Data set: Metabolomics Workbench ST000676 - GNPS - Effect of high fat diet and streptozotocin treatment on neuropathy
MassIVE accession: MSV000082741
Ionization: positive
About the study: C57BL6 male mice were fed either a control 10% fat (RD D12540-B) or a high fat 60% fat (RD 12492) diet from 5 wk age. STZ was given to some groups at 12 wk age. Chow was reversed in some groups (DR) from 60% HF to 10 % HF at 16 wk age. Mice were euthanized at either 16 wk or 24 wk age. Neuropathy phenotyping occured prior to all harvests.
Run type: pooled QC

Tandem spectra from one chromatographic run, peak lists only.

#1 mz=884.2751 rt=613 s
0-10%: 575.5138; 579.8432; 581.8347; 589.5204; 599.4862; 600.5068; 601.5057; 611.8669; 611.8878; 613.8936; 867.7416
10-30%: 563.5023; 579.8237; 580.8293; 587.5042; 612.8799; 878.7253
70-100%: 884.2833

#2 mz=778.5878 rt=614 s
0-10%: 221.0470; 473.3348; 481.4447; 481.4630; 505.4599; 535.5166; 561.5331; 605.5579; 743.6509; 761.6205; 761.6439
10-30%: 116.1441; 389.2884; 743.5806; 743.6263
70-100%: 778.5884

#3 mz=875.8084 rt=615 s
0-10%: 573.4875; 599.4968; 840.7394
10-30%: 574.4869; 579.5230; 580.5240; 600.5032; 604.5267; 690.6443
30-70%: 575.4941; 601.5105; 603.5225
70-100%: 576.5010; 577.5084; 578.5128; 602.5154; 858.7537

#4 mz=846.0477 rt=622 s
0-10%: 185.0723
10-30%: 546.4559; 549.4974; 574.4772; 574.5093; 828.6970
30-70%: 575.4926; 660.6008; 661.6066
70-100%: 184.0739

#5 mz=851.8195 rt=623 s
0-10%: 575.5012; 605.5402; 606.5387; 834.7556
10-30%: 550.4886; 554.5125; 579.5240; 580.5242
30-70%: 551.4932; 552.4987; 553.5082; 576.5071
70-100%: 577.5082; 578.5121

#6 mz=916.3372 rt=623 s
0-10%: 614.8941
10-30%: 610.8716
30-70%: 613.8903
70-100%: 611.8771; 612.8839; 916.3368

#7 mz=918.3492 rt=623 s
30-70%: 612.8844; 614.8979
70-100%: 613.8901; 918.3499

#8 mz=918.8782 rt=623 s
10-30%: 612.8846
30-70%: 614.8941
70-100%: 613.8898

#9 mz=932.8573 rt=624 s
0-10%: 74.0988; 88.1120; 575.4841; 587.5260; 601.5238; 613.8688; 613.8975; 614.8964; 914.8597; 914.8938
10-30%: 102.1292
70-100%: 932.8481

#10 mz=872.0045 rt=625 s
0-10%: 185.0816; 836.6992; 855.7462
10-30%: 573.4712; 574.4561; 574.5271; 589.4871; 599.5234; 600.5309; 687.6364; 854.7122
30-70%: 573.4877; 574.4966; 575.5006; 600.4995
70-100%: 184.0727; 601.5116

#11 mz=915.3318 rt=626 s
0-10%: 609.8644; 614.8928
10-30%: 613.8893
30-70%: 610.8701; 611.8768; 612.8828
70-100%: 915.3287

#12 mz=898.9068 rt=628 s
0-10%: 339.2893; 551.5045; 575.5028
10-30%: 603.5321; 625.5159
30-70%: 577.5170; 881.7531
70-100%: 599.5014; 601.5180

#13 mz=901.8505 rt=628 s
0-10%: 263.2379; 339.2903; 577.5176; 578.5226; 605.5507; 606.5527; 627.5339; 866.7670; 898.9202
10-30%: 599.5039; 628.5396
30-70%: 600.5074; 603.5338; 884.7775
70-100%: 601.5175; 602.5208; 604.5364

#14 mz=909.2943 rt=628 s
0-10%: 600.5059; 601.5206; 603.5280; 604.5354; 604.8354; 605.8401; 605.8634; 606.5526; 607.8505; 608.8591; 609.8614; 610.8619; 611.8785; 884.7869; 891.7438
10-30%: 602.5223; 606.8485
70-100%: 909.2880

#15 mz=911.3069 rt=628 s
0-10%: 605.8383; 610.8797; 611.8773; 612.8853; 612.9146; 613.8879; 628.5269
10-30%: 606.8502; 607.8543; 608.8591; 609.8604
70-100%: 911.3072

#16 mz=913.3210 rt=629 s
0-10%: 607.8572; 612.8853; 613.8949; 910.3991
10-30%: 608.8571; 609.8622; 610.8713; 611.8747
70-100%: 913.3191

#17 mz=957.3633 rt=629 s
0-10%: 59.0621; 184.0784; 603.5138; 646.4862; 674.5067; 675.5298
70-100%: 957.3566

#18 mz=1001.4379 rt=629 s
0-10%: 88.1131; 119.0192; 119.0314; 145.1130; 651.5148; 656.5521; 702.6213; 704.6364; 905.7582; 919.2805; 919.3004; 984.8280
10-30%: 102.1292; 575.4988; 655.5788; 919.7513
30-70%: 300.3228
70-100%: 1001.4383

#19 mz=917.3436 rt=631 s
0-10%: 611.8772; 614.8944
30-70%: 612.8833; 613.8903
70-100%: 917.3438

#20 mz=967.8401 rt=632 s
0-10%: 59.0630; 603.5400; 627.5588; 653.5355; 866.7784; 881.7637; 907.6924; 907.7350; 907.7740; 909.7685
10-30%: 882.7554
70-100%: 967.8367

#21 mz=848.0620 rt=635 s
10-30%: 550.4697; 573.4930; 574.4568; 576.4776; 577.5106; 577.5428; 601.5208; 812.7994; 830.7615; 830.8800
30-70%: 548.4670; 549.4858; 550.5004; 551.4908; 574.4954; 576.5072; 662.6028
70-100%: 575.4977

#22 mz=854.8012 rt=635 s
0-10%: 551.4910; 551.5161; 552.5076; 554.5027; 554.5245; 555.5093; 555.5282; 577.5326; 578.5179; 837.5230
10-30%: 553.5089; 579.5245; 580.5222; 581.5325
70-100%: 854.7894

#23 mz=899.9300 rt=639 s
0-10%: 184.0730; 577.5192; 578.5183; 896.8689
10-30%: 603.5346; 604.5348
30-70%: 599.4991; 601.5150; 882.7650
70-100%: 600.5059; 602.5228

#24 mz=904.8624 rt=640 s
0-10%: 601.5180
10-30%: 602.5231; 606.5544; 607.5569; 887.7966
30-70%: 603.5302
70-100%: 604.5376; 605.5414

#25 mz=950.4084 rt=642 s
0-10%: 646.9437
10-30%: 613.8901
30-70%: 645.9474
70-100%: 950.4069

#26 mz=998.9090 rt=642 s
0-10%: 59.0643; 88.1139; 336.1863; 601.5070; 603.5331; 604.5241; 605.5692; 628.5262; 849.6067; 882.7565; 897.7743; 938.7081; 938.7443; 938.7810; 980.9311; 981.6872
70-100%: 998.9021

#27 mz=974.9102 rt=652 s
0-10%: 88.1126; 356.3860; 357.4014; 579.5460; 580.5275; 872.7739; 889.7599; 957.9515; 971.7543
30-70%: 873.7778
70-100%: 974.9062

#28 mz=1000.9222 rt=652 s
0-10%: 88.1117; 579.5396; 605.5431; 643.5145; 688.4324; 866.8069; 872.7883; 940.7130; 982.9888
30-70%: 300.3246
70-100%: 1000.9183

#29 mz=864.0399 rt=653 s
0-10%: 592.5553; 604.5402; 606.5406; 828.8329
10-30%: 577.5251; 578.5222
30-70%: 563.5368; 589.5571; 846.8029
70-100%: 564.5391; 590.5592

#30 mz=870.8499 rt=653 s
0-10%: 579.5355
30-70%: 580.5366; 583.5455
70-100%: 581.5409; 582.5431

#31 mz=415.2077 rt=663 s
0-10%: 88.1137; 355.1185
10-30%: 295.1981; 303.1383
70-100%: 119.0870; 415.2095

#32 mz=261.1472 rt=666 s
10-30%: 98.9821
30-70%: 99.9810; 141.0043; 142.0326; 159.0307; 160.0308; 201.0297
70-100%: 98.9725

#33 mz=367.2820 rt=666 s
30-70%: 89.1166
70-100%: 88.1137

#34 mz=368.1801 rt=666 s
0-10%: 90.1215; 323.3013
30-70%: 89.1172
70-100%: 88.1122

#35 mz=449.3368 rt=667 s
0-10%: 59.0848; 59.0902
30-70%: 59.0636
70-100%: 449.3408

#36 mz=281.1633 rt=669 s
0-10%: 206.0885
10-30%: 207.0918; 281.1658
30-70%: 149.0231
70-100%: 150.0263; 151.0283

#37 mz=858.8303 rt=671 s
0-10%: 370.3526; 587.5844; 675.5417; 717.6819; 738.5771; 763.4867; 775.5294; 793.5681; 798.4931; 798.6071; 822.8608; 841.7896; 841.8213
10-30%: 184.0732; 559.5417; 673.6108
30-70%: 561.5626
70-100%: 858.8177

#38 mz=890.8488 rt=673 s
0-10%: 561.5316; 563.5478; 565.5497; 575.5034; 577.5206; 589.5487; 589.5726; 603.5350; 605.5434; 619.6006; 832.6661
10-30%: 873.8263
30-70%: 591.5686; 593.5865; 617.5851
70-100%: 890.8393

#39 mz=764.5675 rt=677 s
0-10%: 184.0699; 579.5129; 623.4725; 649.5212; 663.4625
10-30%: 102.1295; 623.5172
70-100%: 764.5688

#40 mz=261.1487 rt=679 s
10-30%: 99.9746; 142.0332; 151.0760; 160.9797; 201.0013; 201.0478; 201.0626; 201.1294; 202.0984; 208.1812; 220.0286; 243.1000
30-70%: 141.0018; 159.0282; 242.9754
70-100%: 98.9752; 159.9987; 160.0325

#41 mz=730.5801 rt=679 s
0-10%: 307.3079; 341.2941; 462.2858; 589.5390; 589.5605; 712.5906
30-70%: 392.2897
70-100%: 339.2903

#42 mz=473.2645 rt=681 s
0-10%: 88.1118; 184.9803; 210.9951; 261.0451; 301.1424; 339.1449; 357.1506; 361.1858; 384.9776; 414.9963; 415.2810
10-30%: 59.0633; 413.2598; 413.2745
70-100%: 473.2633

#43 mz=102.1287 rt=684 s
0-10%: 74.0981
10-30%: 58.0678
30-70%: 60.0473; 60.0837
70-100%: 102.1278

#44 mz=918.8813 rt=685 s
0-10%: 593.5790; 603.5276; 617.5831; 621.6165; 647.6360; 659.5947
10-30%: 591.5693; 831.5873; 901.8600
30-70%: 645.6178
70-100%: 619.6025; 918.8763

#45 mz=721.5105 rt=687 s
0-10%: 59.0619; 184.0838; 397.2771; 451.2122; 605.5556; 606.5452; 606.5668; 620.6943; 620.7255; 623.5067
70-100%: 721.5036

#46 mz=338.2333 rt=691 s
0-10%: 60.0714; 88.1134; 135.1158; 149.0194; 246.1943; 279.1595; 280.1023; 280.1685; 321.1976; 321.3151; 321.3419
10-30%: 60.0642
30-70%: 60.0832
70-100%: 59.0625

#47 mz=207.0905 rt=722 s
0-10%: 54.9383; 162.9845; 165.9286
10-30%: 105.0316; 149.0213; 165.0652; 165.1014; 165.9733
30-70%: 80.9497; 124.9371; 151.0300; 207.0892
70-100%: 165.9644

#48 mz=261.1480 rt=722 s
0-10%: 160.0319
10-30%: 124.0236; 159.0005; 159.9987; 162.0974; 164.9546; 183.0914; 195.0106; 201.0016; 201.0321; 203.0318; 243.1223; 244.1677
30-70%: 99.9825; 160.0133; 201.0669; 242.9823
70-100%: 98.9757

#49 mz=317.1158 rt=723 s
0-10%: 88.1097; 89.1130; 102.1287; 103.1289; 128.9434; 128.9540; 158.0083; 174.0257; 210.9936; 256.9616; 257.2393; 272.9905; 282.2550; 299.1714; 300.1933
70-100%: 317.1147

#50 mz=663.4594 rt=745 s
0-10%: 383.1391; 439.2049
10-30%: 495.2633; 551.3281; 607.3885
70-100%: 663.4528

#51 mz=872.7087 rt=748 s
0-10%: 184.0724; 573.4843; 575.5013; 599.4988; 601.5217
10-30%: 687.6271
70-100%: 872.7097
